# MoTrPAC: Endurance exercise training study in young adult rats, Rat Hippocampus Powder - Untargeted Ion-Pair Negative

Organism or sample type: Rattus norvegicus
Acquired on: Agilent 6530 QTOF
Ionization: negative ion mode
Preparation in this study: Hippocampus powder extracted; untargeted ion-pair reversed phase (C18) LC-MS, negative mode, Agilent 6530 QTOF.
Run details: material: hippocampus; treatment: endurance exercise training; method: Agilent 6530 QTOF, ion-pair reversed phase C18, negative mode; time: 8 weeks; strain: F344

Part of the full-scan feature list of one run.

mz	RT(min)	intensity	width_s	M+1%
574.978	10.02	1.2e3	5	-
791.971	10.02	1.1e3	5	-
683.216	10.06	1.7e3	7	-
674.085	10.06	1.4e3	7	49
512.003	10.06	8.8e2	14	-
662.156	10.07	2.4e3	7	36
684.138	10.07	1.0e3	8	-
532.981	10.09	1.3e3	18	-
493.107	10.09	1.0e3	5	-
611.145	10.11	2.5e3	35	35
720.144	10.11	2.5e3	11	49
742.123	10.11	9.1e2	9	-
338.989	10.17	1.7e3	7	-
867.965	10.17	1.0e3	14	-
1062.944	10.19	1.7e3	5	-
1040.961	10.19	1.7e3	5	-
426.112	10.19	1.5e3	10	36
766.108	10.19	1.5e3	6	-
744.127	10.19	1.3e3	6	-
59.015	10.19	1.3e3	20	-
1171.955	10.19	1.2e3	4	-
711.003	10.19	9.3e2	5	-
455.096	10.19	9.3e2	8	-
722.949	10.21	2.9e3	7	-
404.132	10.21	2.8e3	8	-
744.932	10.21	1.4e3	5	-
390.117	10.21	1.4e3	6	-
1084.929	10.21	1.3e3	5	-
1018.980	10.21	1.3e3	6	-
689.022	10.21	1.2e3	5	-
572.203	10.21	1.1e3	7	-
914.885	10.21	1.0e3	10	-
360.971	10.21	1.0e3	8	-
740.187	10.22	3.2e3	8	32
1127.997	10.22	9.2e2	7	-
726.171	10.26	2.1e3	5	35
435.138	10.26	1.2e3	5	-
422.088	10.27	3.3e3	6	19
299.069	10.27	1.3e3	5	-
762.167	10.27	1.2e3	9	47
217.065	10.29	2.9e3	6	-
302.043	10.29	1.3e3	6	-
527.971	10.29	1.1e3	15	-
457.120	10.29	1.0e3	4	-
387.025	10.31	1.2e3	9	-
909.378	10.32	2.5e3	7	52
734.160	10.34	1.3e3	21	-
633.127	10.34	1.2e3	7	-
890.288	10.34	1.1e3	8	-
346.056	10.34	9.9e2	6	-
443.253	10.34	9.4e2	8	-
572.217	10.36	1.8e3	6	42
802.062	10.36	1.6e3	8	46
495.021	10.36	1.2e3	5	-
752.095	10.37	3.8e3	6	22
717.085	10.37	2.2e3	9	-
774.073	10.37	1.8e3	4	-
1065.137	10.37	1.8e3	8	-
672.129	10.37	1.3e3	6	-
423.038	10.37	9.2e2	5	-
289.068	10.39	3.5e3	5	-
347.048	10.39	3.4e3	7	-
1043.156	10.39	3.2e3	6	34
963.193	10.39	2.9e3	4	35
637.122	10.39	2.7e3	5	28
665.063	10.39	2.6e3	8	28
749.114	10.39	2.6e3	6	35
730.113	10.39	2.3e3	7	-
643.080	10.39	2.0e3	7	-
1100.148	10.39	1.6e3	8	36
1037.145	10.39	1.3e3	5	74
1094.158	10.39	1.3e3	6	46
969.152	10.39	1.3e3	5	-
985.176	10.39	1.2e3	5	-
1013.116	10.39	1.2e3	7	54
771.095	10.39	1.1e3	8	-
226.035	10.39	8.9e2	7	-
667.107	10.41	3.6e3	6	46
388.061	10.41	3.5e3	7	18
593.159	10.41	3.5e3	5	38
941.212	10.41	3.5e3	5	49
1078.164	10.41	3.5e3	6	49
949.212	10.41	3.2e3	5	43
410.043	10.41	3.2e3	7	-
991.133	10.41	3.2e3	6	24
650.147	10.41	3.0e3	8	-
1015.160	10.41	2.8e3	6	55
1075.185	10.41	2.6e3	5	40
146.046	10.41	2.5e3	5	-
1056.185	10.41	2.4e3	7	57
1188.441	10.41	2.4e3	6	63
128.036	10.41	2.2e3	6	-
1174.129	10.41	1.9e3	6	36
1097.167	10.41	1.8e3	6	-
727.131	10.41	1.8e3	6	-
976.218	10.41	1.7e3	6	-
401.056	10.41	1.5e3	6	-
1166.460	10.41	1.3e3	5	53
840.385	10.41	1.2e3	8	-
407.068	10.41	1.1e3	6	-
1053.202	10.41	1.1e3	5	-
182.046	10.41	1.1e3	5	-
1147.393	10.41	1.1e3	4	-
1119.149	10.41	9.9e2	7	-
271.056	10.41	9.8e2	4	-
1151.240	10.41	9.7e2	4	-
95.349	10.41	9.4e2	5	-
806.368	10.41	8.9e2	4	-
68.245	10.42	3.4e3	6	-
96.010	10.42	3.0e3	5	-
933.247	10.42	2.7e3	5	50
68.162	10.42	2.7e3	6	-
848.055	10.42	2.6e3	7	27
832.060	10.42	2.5e3	8	38
1158.133	10.42	2.3e3	5	-
68.079	10.42	1.8e3	7	-
68.328	10.42	1.7e3	8	-
1180.116	10.42	1.5e3	5	-
998.201	10.42	1.3e3	5	-
854.041	10.42	1.2e3	5	-
798.341	10.42	1.0e3	6	-
95.540	10.42	9.8e2	4	-
68.410	10.44	1.3e3	6	-
862.370	10.44	1.1e3	8	-
70.164	10.44	1.0e3	8	-
69.996	10.44	1.0e3	6	-
97.450	10.44	1.0e3	5	-
95.445	10.44	9.0e2	4	-
689.088	10.46	1.5e3	8	59
70.078	10.46	1.2e3	7	-
687.108	10.47	1.6e3	8	43
832.102	10.51	3.9e3	5	40
693.192	10.51	2.8e3	5	36
854.087	10.51	2.5e3	6	-
671.206	10.51	1.7e3	4	-
695.283	10.52	2.9e3	8	33
237.008	10.52	1.1e3	6	-
61.989	10.54	3.4e3	11	-
830.189	10.54	3.2e3	5	41
1013.067	10.54	2.7e3	5	31
515.089	10.54	2.4e3	6	-
506.027	10.54	1.7e3	5	-
1035.042	10.54	1.5e3	5	-
692.199	10.54	9.6e2	5	-
972.119	10.54	9.5e2	4	-
569.026	10.56	3.7e3	7	34
874.153	10.56	3.2e3	4	50
509.141	10.56	3.0e3	7	37
937.148	10.56	2.9e3	5	35
654.004	10.56	2.7e3	6	-
798.238	10.56	2.1e3	6	47
1081.380	10.56	2.0e3	5	-
959.130	10.56	1.5e3	5	56
591.144	10.56	1.5e3	7	-
883.212	10.56	1.1e3	5	76
1022.126	10.56	1.1e3	5	-
760.967	10.56	1.1e3	6	-
877.264	10.56	1.0e3	6	-
1098.052	10.56	1.0e3	8	-
653.232	10.56	9.8e2	11	-
1044.107	10.56	9.3e2	5	-
795.261	10.57	3.7e3	6	56
512.116	10.57	1.9e3	5	-
600.067	10.57	1.8e3	6	-
738.982	10.57	1.4e3	7	-
675.988	10.57	1.1e3	7	-
443.112	10.57	9.6e2	5	-
845.941	10.57	9.3e2	8	-
1129.087	10.57	9.0e2	9	-
347.151	10.59	1.1e3	6	-
1108.044	10.61	1.2e3	4	-
1064.077	10.61	9.2e2	6	-
521.983	10.62	2.1e3	27	30
792.946	10.62	1.9e3	6	-
877.920	10.62	1.4e3	6	-
686.034	10.62	1.4e3	9	-
622.991	10.64	3.8e3	6	27
707.970	10.64	2.7e3	5	19
410.144	10.64	1.2e3	8	-
963.055	10.64	1.2e3	4	-
793.101	10.66	2.0e3	7	38
878.080	10.66	1.2e3	6	-
790.126	10.66	1.2e3	5	-
771.118	10.67	1.4e3	8	-
869.126	10.69	1.3e3	8	-
771.069	10.69	1.3e3	6	-
891.108	10.71	3.2e3	6	29
976.087	10.71	1.6e3	5	67
1057.150	10.71	1.3e3	7	-
533.174	10.71	1.2e3	6	-
1013.190	10.72	3.2e3	8	46
828.114	10.72	2.3e3	6	46
910.116	10.72	1.3e3	6	-
1061.064	10.72	1.1e3	5	-
1035.172	10.74	2.1e3	7	-
482.964	10.74	9.1e2	8	-
621.039	10.75	2.1e3	9	43
1096.581	10.77	1.2e3	7	55
729.059	10.79	2.1e3	6	48
1127.201	10.79	9.4e2	5	-
638.030	10.80	3.1e3	7	23
1050.127	10.80	2.5e3	5	36
1072.110	10.80	1.3e3	6	-
751.041	10.80	1.2e3	8	-
302.051	10.82	3.3e3	6	-
1028.147	10.82	3.0e3	5	58
1006.165	10.82	2.8e3	5	-
1192.090	10.82	2.6e3	6	-
419.987	10.82	1.4e3	5	-
432.126	10.82	1.2e3	5	-
427.022	10.82	1.0e3	10	-
827.051	10.82	1.0e3	6	-
342.044	10.84	2.2e3	7	-
755.075	10.84	2.1e3	6	30
1170.107	10.84	1.1e3	6	-
893.003	10.85	2.7e3	9	28
1087.135	10.85	1.9e3	5	53
914.987	10.85	1.6e3	9	37
549.953	10.85	1.2e3	9	-
936.967	10.85	1.1e3	6	-
561.904	10.85	9.0e2	9	-
1012.983	10.87	2.4e3	6	-
1034.967	10.87	2.1e3	6	46
1056.944	10.87	1.5e3	6	-
558.899	10.87	1.2e3	10	-
739.201	10.87	1.1e3	11	-
634.929	10.87	9.2e2	18	-
766.065	10.89	4.0e3	7	28
776.107	10.89	1.2e3	9	-
612.947	10.90	1.7e3	9	-
851.045	10.90	1.0e3	11	-
719.906	10.90	9.0e2	10	-
652.046	10.95	3.1e3	7	22
674.026	10.95	1.1e3	8	-
124.985	11.02	1.1e3	4	-
663.046	11.04	9.9e2	8	-
401.899	11.05	9.6e2	14	-
462.193	11.05	9.6e2	13	-
486.874	11.10	9.5e2	10	-
178.977	11.20	3.2e3	5	-
194.989	11.20	2.5e3	6	-
130.993	11.20	1.5e3	7	-
84.991	11.22	2.2e3	7	-
443.182	11.22	1.9e3	7	-
1149.074	11.24	9.9e2	9	-
1146.070	11.25	3.0e3	8	36
241.011	11.25	1.5e3	10	-
226.997	11.25	1.3e3	7	-
1168.049	11.25	1.1e3	8	46
162.982	11.25	1.0e3	7	-
115.921	11.27	1.8e3	28	-
1127.096	11.27	1.8e3	8	45
377.192	11.27	1.4e3	12	-
259.000	11.27	1.0e3	7	-
132.924	11.29	2.7e3	14	-
838.129	11.29	1.9e3	7	-
1082.166	11.29	9.1e2	9	88
112.986	11.30	2.1e3	12	-
131.946	11.30	9.5e2	28	-
100.934	11.32	1.4e3	15	-
209.006	11.32	1.1e3	10	-
226.995	11.34	1.6e3	30	-
908.045	11.34	1.2e3	9	-
999.320	11.35	2.0e3	8	48
892.073	11.35	1.7e3	7	-
1106.279	11.37	1.4e3	7	-
1015.006	11.37	1.2e3	6	38
930.029	11.37	1.2e3	7	-
1084.298	11.37	1.1e3	8	54
867.048	11.37	1.1e3	5	49
1191.260	11.39	9.7e2	8	40
886.066	11.39	8.9e2	8	-
982.023	11.40	3.0e3	9	-
1099.985	11.40	9.1e2	8	-
1184.959	11.42	1.0e3	7	-
937.059	11.47	3.4e3	6	31
852.084	11.47	3.1e3	7	38
116.928	11.47	1.0e3	42	-
915.078	11.49	2.5e3	8	-
1022.038	11.49	1.9e3	7	46
1191.990	11.49	1.4e3	7	29
1107.016	11.49	1.2e3	8	53
395.149	11.49	1.0e3	15	-
399.323	11.50	2.1e3	10	36
913.914	11.50	1.5e3	4	69
910.149	11.50	9.2e2	9	61
372.215	11.52	2.3e3	10	-
366.266	11.54	3.0e3	10	24
161.914	11.54	1.0e3	18	-
919.021	11.54	9.3e2	10	-
59.015	11.55	3.1e3	9	-
339.302	11.55	1.1e3	12	36
612.250	11.57	2.4e3	6	-
402.297	11.57	2.0e3	8	-
231.944	11.62	1.2e3	21	-
168.990	11.65	2.3e3	6	-
477.184	11.65	2.2e3	6	-
259.002	11.82	1.5e3	13	-
387.026	11.84	1.0e3	16	-
401.898	11.85	1.8e3	40	-
1041.041	11.85	1.6e3	6	-
357.312	11.85	1.6e3	8	-
940.003	11.85	1.1e3	3	-
1062.020	11.87	2.1e3	4	-
1165.987	11.87	1.8e3	3	-
966.003	11.87	1.5e3	4	-
1064.996	11.87	1.2e3	3	-
485.335	11.87	1.2e3	9	-
1051.946	11.87	1.2e3	7	-
996.008	11.87	1.0e3	12	-
377.190	11.87	9.9e2	5	-
1081.719	11.89	1.7e3	30	-
339.302	11.90	3.8e3	9	22
1038.014	11.92	9.0e2	6	-
486.877	11.94	1.8e3	31	-
180.989	11.94	1.1e3	14	-
244.985	11.95	2.5e3	10	-
656.832	11.99	2.1e3	21	-
509.191	11.99	1.1e3	15	-
1166.697	12.02	1.8e3	22	-
826.787	12.04	1.6e3	40	-
741.809	12.07	1.9e3	33	-
231.945	12.09	1.4e3	15	-
996.741	12.10	1.5e3	37	-
808.598	12.10	9.4e2	31	-
1141.342	12.12	2.6e3	6	63
911.764	12.12	1.7e3	34	-
1163.324	12.12	1.6e3	7	68
836.153	12.12	1.5e3	8	34
571.854	12.12	1.4e3	30	-
432.271	12.14	2.7e3	8	34
143.991	12.14	9.4e2	34	-
511.017	12.17	9.5e2	13	-
633.036	12.19	1.0e3	9	-
554.006	12.19	9.7e2	11	-
955.973	12.20	1.6e3	21	-
472.005	12.20	1.1e3	7	-
422.998	12.24	1.5e3	8	-
389.241	12.24	1.4e3	5	-
669.008	12.24	1.3e3	9	-
507.975	12.24	1.2e3	18	-
589.979	12.24	1.1e3	22	-
627.019	12.25	1.9e3	15	26
119.036	12.25	1.0e3	7	-
217.003	12.25	9.8e2	14	-
456.995	12.25	9.5e2	11	-
463.013	12.27	3.4e3	14	15
505.002	12.27	1.5e3	23	-
621.002	12.27	1.5e3	10	-
671.983	12.27	1.4e3	9	-
299.006	12.27	1.1e3	9	-
665.964	12.27	1.1e3	13	-
550.964	12.27	1.0e3	13	-
629.993	12.27	9.2e2	16	-
587.005	12.28	1.8e3	17	-
547.991	12.28	1.6e3	12	-
705.978	12.28	1.3e3	6	-
580.988	12.28	1.2e3	12	-
276.991	12.28	1.1e3	12	-
662.992	12.30	1.4e3	10	-
430.329	12.30	1.4e3	12	-
374.992	12.30	9.5e2	9	-
381.009	12.32	1.6e3	11	-
538.998	12.32	1.5e3	11	-
583.961	12.32	1.3e3	11	-
541.975	12.32	9.6e2	12	-
427.353	12.32	8.9e2	8	-
465.988	12.33	1.2e3	23	-
383.985	12.33	9.9e2	10	-
225.927	12.35	2.5e3	20	-
545.015	12.35	2.2e3	16	23
414.261	12.47	2.6e3	8	-
730.620	12.47	9.2e2	26	-
924.124	12.48	8.8e2	8	-
511.018	12.55	1.4e3	8	-
650.813	12.58	1.0e3	35	-
879.387	12.60	9.3e2	6	113
627.028	12.63	1.1e3	7	-
591.011	12.63	9.0e2	9	-
587.021	12.68	9.3e2	13	-
820.771	12.72	1.0e3	39	-
625.042	12.75	9.4e2	9	-
119.036	12.80	1.3e3	4	-
474.235	12.82	1.3e3	5	-
725.041	12.82	9.3e2	13	-
425.338	12.83	1.3e3	9	-
402.297	12.83	1.2e3	16	-
593.026	12.83	1.1e3	11	-
719.044	12.83	9.4e2	7	-
635.045	12.87	1.2e3	8	-
471.263	12.87	1.1e3	6	-
659.044	12.87	1.1e3	16	-
763.040	12.87	1.1e3	16	-
695.030	12.87	9.5e2	15	-
551.034	12.88	1.5e3	23	-
431.287	12.88	9.5e2	7	-
773.032	12.88	8.9e2	17	-
657.030	12.90	9.7e2	11	62
587.016	12.92	1.2e3	9	-
733.042	12.92	9.6e2	17	-
